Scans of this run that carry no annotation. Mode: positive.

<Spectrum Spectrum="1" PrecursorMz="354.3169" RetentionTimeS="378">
<moz>331.3008 354.3156 332.3089 254.0575 253.2376 127.0216 313.2803 349.3163 237.1629 131.0891 283.1482 291.1232 331.2248 339.2127 259.0598 333.8629</moz>
<y>999 299 250 157 155 147 134 118 111 106 103 103 100 82 51 46</y>
</Spectrum>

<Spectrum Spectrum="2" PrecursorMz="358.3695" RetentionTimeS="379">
<moz>110.0718 295.2377 117.0754 137.0772 149.0179 284.1365 298.1456 356.3196 342.2099 340.2086 332.3104 152.0023 234.9288 331.1980 339.2220 319.1524 342.3111 333.2524 262.1034 331.7238 297.2805</moz>
<y>999 975 816 767 658 646 634 621 585 561 536 500 475 475 438 390 365 292 244 195 134</y>
</Spectrum>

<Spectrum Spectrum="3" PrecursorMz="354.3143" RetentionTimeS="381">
<moz>331.3010 332.3065 131.0916 350.3214 97.0480 187.0053 313.3032 315.2943 93.0356 155.0851 318.2559 292.9036 237.2224 276.2026 253.2877 313.2242 334.7035</moz>
<y>999 493 141 129 113 113 109 106 81 76 76 70 69 67 63 58 42</y>
</Spectrum>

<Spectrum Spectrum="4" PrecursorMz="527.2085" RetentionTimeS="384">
<moz>525.3773 333.2392 196.0647 285.2415 371.2643 169.1186 524.3602 383.1807 283.0328 468.2698 385.1989 103.0588 265.8155</moz>
<y>999 961 924 924 905 848 754 735 641 603 302 226 207</y>
</Spectrum>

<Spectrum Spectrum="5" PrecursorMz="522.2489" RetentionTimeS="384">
<moz>105.0688 505.2265 359.2842 103.0517 519.3544 487.2482 379.1590 243.0690 389.9319 409.3319 317.2428 455.1779 265.1190 519.2781 249.1034 385.1572 458.2235 474.1776 475.0245 420.9472 456.2015 507.2277</moz>
<y>999 428 300 263 263 218 207 203 192 184 180 173 150 139 131 131 120 120 109 105 105 101</y>
</Spectrum>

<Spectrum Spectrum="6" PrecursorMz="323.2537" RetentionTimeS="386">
<moz>323.2545 98.9814 283.2767 145.0989 263.2397 321.1688</moz>
<y>999 485 305 250 220 60</y>
</Spectrum>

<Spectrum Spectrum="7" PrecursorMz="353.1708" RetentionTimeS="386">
<moz>331.3026 353.1743 332.3097 99.0612 313.2864 128.0459 221.0969 150.1335 351.2192 287.2510 310.0128 335.2955 296.1627 350.3166 232.8835 349.3119 95.0098 187.0038 224.8772 85.1038 295.2838 332.0848</moz>
<y>999 895 430 307 307 277 265 242 200 196 196 184 181 169 158 146 127 123 115 96 96 92</y>
</Spectrum>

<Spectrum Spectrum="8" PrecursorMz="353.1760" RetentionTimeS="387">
<moz>331.3013 95.0187 351.3344 179.1418 85.0471 169.0315 349.3009 295.2851</moz>
<y>999 233 202 162 141 123 98 86</y>
</Spectrum>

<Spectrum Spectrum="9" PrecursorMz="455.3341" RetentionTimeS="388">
<moz>455.3289 151.0962 309.2678 181.1187 212.1505 453.3019 270.1287 441.3184 267.1788 377.3156 353.1756 354.2422 363.1669 343.1914 299.1945 358.1649 413.2039 399.1443 453.2346 413.1312 423.2986 147.0556</moz>
<y>999 164 129 120 115 115 113 106 100 100 93 93 89 82 75 71 69 66 62 60 53 47</y>
</Spectrum>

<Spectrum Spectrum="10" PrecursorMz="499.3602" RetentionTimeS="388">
<moz>499.3596 117.0942 297.2872 115.0771 357.1664 177.1161 272.2602 331.1904 269.1592 456.2132 201.0761 353.1791 497.2702 211.2040 421.3525 383.1905 384.2001 461.2045 315.2937 212.1344 497.0721 297.1876</moz>
<y>999 238 225 211 179 176 172 169 160 160 156 156 140 133 133 130 117 114 111 94 78 52</y>
</Spectrum>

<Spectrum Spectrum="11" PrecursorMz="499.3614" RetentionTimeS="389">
<moz>499.3672 421.3549 497.3443 95.0490 433.1499 192.0683 353.1802 473.2502 313.1645 497.3890 451.1885 257.1099 115.0704 497.2814 383.1713 213.0392 481.2177 415.1456 434.1975 422.3614 479.2027</moz>
<y>999 725 403 290 286 282 226 222 193 185 173 169 149 149 145 141 129 113 113 93 44</y>
</Spectrum>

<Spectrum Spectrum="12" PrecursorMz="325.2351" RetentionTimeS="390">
<moz>323.2532 191.0556 323.1510 241.0208 249.0341 98.9820 208.1464 186.2242 235.1728 285.1284 323.2104</moz>
<y>999 890 827 812 781 765 749 687 609 593 344</y>
</Spectrum>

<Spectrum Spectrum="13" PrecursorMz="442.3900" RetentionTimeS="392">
<moz>442.3934 309.2777 310.2838 385.1810 159.1182 440.3129 189.1616 269.2084 385.2162 341.1694 95.0823 369.1192 129.0518 325.3026 385.0542 283.1674 298.2238 383.1603</moz>
<y>999 800 189 81 71 69 61 56 56 54 53 52 50 49 38 37 36 25</y>
</Spectrum>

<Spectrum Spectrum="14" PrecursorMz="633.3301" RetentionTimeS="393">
<moz>633.3243 431.3938 514.3763 126.9883 285.1309 309.1457 630.3591 199.0890 220.0505 127.1100 235.1833 471.3457 513.3546 380.1903 336.2779 457.8349 349.3092 437.2339 227.2294 309.2754 565.9628 261.0256</moz>
<y>999 123 99 74 73 73 66 65 65 61 61 57 56 54 53 53 52 50 49 44 42 41</y>
</Spectrum>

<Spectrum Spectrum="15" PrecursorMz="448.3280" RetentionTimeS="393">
<moz>429.3160 165.0716 275.1187 266.2538 406.2299 248.0223 446.3578 209.1227 135.1143 147.0664 431.1456 189.1668 411.3462 446.4231 413.2737 344.0179 393.2670 229.1955 405.2332 281.2138 337.2051 383.2033</moz>
<y>999 914 401 395 372 316 310 305 299 293 288 277 260 254 237 220 215 192 192 186 186 186</y>
</Spectrum>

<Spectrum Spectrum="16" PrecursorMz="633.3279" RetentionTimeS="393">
<moz>633.3303 553.4415 227.2429 513.3724 552.8463 265.1243 287.1511 193.0399 324.1499 377.2654 255.1379 545.2830 597.4463 514.3853 554.4478 167.0746 311.9415 513.3255 612.2290 319.9832 491.1774</moz>
<y>999 168 130 128 119 117 102 95 91 86 84 80 79 75 69 66 57 57 55 47 44</y>
</Spectrum>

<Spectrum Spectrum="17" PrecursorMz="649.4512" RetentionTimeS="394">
<moz>649.4572 647.3292 570.4573 205.1510 611.0101 378.2175 177.1058 346.2163 260.8743 101.0599 118.0943 250.2057 355.2448 327.2053 301.1128 633.4482 627.3259 646.4832 227.1259 183.2137 517.1828 632.6312</moz>
<y>999 163 143 121 117 110 108 108 98 90 89 85 81 76 74 70 67 67 65 63 61 45</y>
</Spectrum>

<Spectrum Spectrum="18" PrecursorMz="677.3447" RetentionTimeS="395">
<moz>677.3480 85.1017 557.3949 561.3546 446.2737 415.2509 231.1318 471.1658 597.4554 305.2274 487.3384 347.2386 174.1177 457.3375 185.1288 399.2594 489.3341 559.2767 674.4414 377.2006 597.5932 675.5515</moz>
<y>999 204 202 143 136 134 126 126 122 117 114 112 109 107 105 95 90 87 87 85 85 85</y>
</Spectrum>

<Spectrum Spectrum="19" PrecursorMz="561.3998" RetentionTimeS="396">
<moz>255.2307 558.4567 375.2552 443.2915 437.2988 461.1916 201.0473 351.2913 283.1702 500.3394 331.2130 373.2657 312.2174 387.0772 507.3519 559.1089 523.2256 284.9731 442.2491</moz>
<y>999 899 837 837 700 662 600 600 587 587 550 487 412 412 400 400 387 337 312</y>
</Spectrum>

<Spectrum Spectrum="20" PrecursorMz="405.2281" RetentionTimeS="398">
<moz>325.2682 326.2750 245.0396 223.0659 80.9460 362.1904 368.3206 177.1172 287.1883 338.2159 239.1481 107.0501 285.2740 222.9374 405.2235 151.1019</moz>
<y>999 209 102 88 81 72 71 68 64 61 54 53 47 44 44 36</y>
</Spectrum>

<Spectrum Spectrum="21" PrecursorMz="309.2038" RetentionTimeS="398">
<moz>309.2051 307.2596 159.1168 148.1194 274.2188 276.1882 290.1704 125.0960 167.1006 265.1505</moz>
<y>999 323 243 235 197 164 147 101 84 50</y>
</Spectrum>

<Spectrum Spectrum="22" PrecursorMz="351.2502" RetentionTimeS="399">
<moz>351.2484 331.2993 179.0642 266.8253 123.1127 349.2686 284.8138 309.2037 318.0433 347.8678 286.8214 349.3138 235.1687 349.1661 251.0122 347.7142 333.2461 293.1837</moz>
<y>999 377 236 209 174 144 141 141 130 118 112 106 91 80 71 68 35 32</y>
</Spectrum>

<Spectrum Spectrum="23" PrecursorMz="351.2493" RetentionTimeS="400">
<moz>351.2476 114.0305 183.1723 125.0314 292.7931 329.9620 321.2770 349.1328 349.2089 257.0882 331.3073 241.2104 141.1125</moz>
<y>999 198 130 122 113 100 91 86 86 78 64 61 27</y>
</Spectrum>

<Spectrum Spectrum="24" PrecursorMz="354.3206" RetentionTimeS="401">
<moz>331.3003 354.3187 313.2881 332.3018 333.3077 237.1893 314.2940 117.0724 149.0739 95.0073 85.0456 352.2241 283.2448 285.2461 329.2900 127.0928 244.1805 120.0507 251.2430 352.1728 254.0419 145.1084</moz>
<y>999 883 242 193 106 99 96 88 85 80 77 77 72 70 70 66 63 61 59 56 52 51</y>
</Spectrum>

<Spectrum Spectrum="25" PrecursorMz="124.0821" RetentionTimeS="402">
<moz>106.0653</moz>
<y>999</y>
</Spectrum>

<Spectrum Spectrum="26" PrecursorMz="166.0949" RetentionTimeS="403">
<moz>166.0981 126.0684 124.0838 143.9905 125.0759 162.0013</moz>
<y>999 232 217 125 122 107</y>
</Spectrum>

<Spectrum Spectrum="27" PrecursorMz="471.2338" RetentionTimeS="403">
<moz>471.2353 313.1880 322.1697 171.0027 158.9640 334.0665 100.1201 137.0513 309.1310 313.2144 392.3453 324.0002 303.2303 354.2620 452.3236 451.3311 468.0168 453.3271 381.3359</moz>
<y>999 135 127 117 111 96 87 86 81 73 71 69 56 53 41 40 35 31 30</y>
</Spectrum>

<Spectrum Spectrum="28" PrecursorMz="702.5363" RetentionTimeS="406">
<moz>702.5354 133.0907 503.3122 279.1784 256.1106 271.1942 223.1615 586.3002 442.2346 685.5211 162.1171 175.0997 219.1127 449.1987 233.1590 241.9397 557.2587 131.0706 407.1818 198.1119 182.1746 679.9618</moz>
<y>999 629 402 280 237 234 216 216 201 201 198 198 198 194 190 190 169 165 162 144 140 140</y>
</Spectrum>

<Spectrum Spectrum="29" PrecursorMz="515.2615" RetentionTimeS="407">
<moz>515.2684 513.3571 453.3418 117.0938 192.1790 512.3306 231.9400 194.1985 265.1469 425.1630 298.0032 397.2308 288.8503 303.1492 317.0462 437.1999 399.2444 416.9100 497.1805 393.2439</moz>
<y>999 359 146 133 115 113 107 105 98 94 92 86 84 80 74 57 55 37 33 27</y>
</Spectrum>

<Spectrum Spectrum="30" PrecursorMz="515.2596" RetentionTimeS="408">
<moz>515.2592 513.3730 268.0810 200.0998 435.3652 447.2243 121.0967 175.1332 265.1859 124.9886 329.2007 177.1244 395.3204 353.2520 384.1526 415.2565 495.9608 251.1216 397.2679 279.2223 239.1464</moz>
<y>999 156 77 72 69 67 62 62 62 61 58 51 51 44 41 38 32 27 27 26 24</y>
</Spectrum>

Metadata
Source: Homo sapiens
Instrument: maXis
Preparation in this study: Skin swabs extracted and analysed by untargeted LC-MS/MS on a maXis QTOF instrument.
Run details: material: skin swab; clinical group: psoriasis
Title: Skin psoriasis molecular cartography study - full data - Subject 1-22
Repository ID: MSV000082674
